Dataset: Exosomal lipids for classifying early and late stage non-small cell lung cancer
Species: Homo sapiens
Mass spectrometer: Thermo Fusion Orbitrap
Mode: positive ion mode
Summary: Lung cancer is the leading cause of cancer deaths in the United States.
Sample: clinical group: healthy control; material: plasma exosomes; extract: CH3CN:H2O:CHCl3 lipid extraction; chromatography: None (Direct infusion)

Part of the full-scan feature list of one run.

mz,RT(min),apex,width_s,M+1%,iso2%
903.820,0.87,2.2e6,27,-,-
855.741,0.87,2.9e5,81,-,-
869.742,0.96,1.1e5,32,-,-
687.442,1.05,1.5e5,59,-,-
846.755,1.23,1.8e6,81,-,-
820.739,1.23,1.4e6,59,-,-
879.741,1.23,9.8e5,54,-,-
905.757,1.23,9.4e5,70,-,-
905.836,1.23,9.1e5,59,-,-
794.723,1.23,8.7e5,75,-,-
488.301,1.23,7.7e5,86,-,-
737.546,1.23,5.1e5,81,-,-
796.739,1.23,4.4e5,59,-,-
909.787,1.23,2.5e5,48,-,-
417.218,1.23,2.2e5,75,-,-
610.329,1.23,2.0e5,32,-,-
1315.203,1.23,1.9e5,38,-,-
394.257,1.23,1.6e5,54,-,-
587.318,1.23,1.6e5,38,-,-
914.817,1.23,1.6e5,59,-,-
787.669,1.23,1.5e5,38,-,-
504.389,1.23,1.4e5,48,-,-
469.327,1.23,1.3e5,54,-,-
537.165,1.23,1.3e5,48,-,-
887.789,1.68,1.4e5,65,-,-
956.864,1.68,1.4e5,59,-,-
694.496,1.77,7.4e5,65,48,-
722.681,1.77,2.2e5,81,59,-
1198.765,1.77,1.8e5,54,-,-
912.801,1.77,1.1e5,32,-,-
916.833,1.86,1.3e5,54,-,-
294.939,1.86,1.3e5,38,-,-
321.315,1.86,1.1e5,32,-,-
219.174,1.95,5.2e6,43,15,-
195.102,1.95,2.3e6,65,9,-
903.820,1.95,1.7e6,22,-,-
193.122,1.95,1.4e6,38,-,-
279.232,1.95,1.2e6,38,-,-
432.280,1.95,1.1e6,38,18,-
388.254,1.95,9.7e5,38,-,-
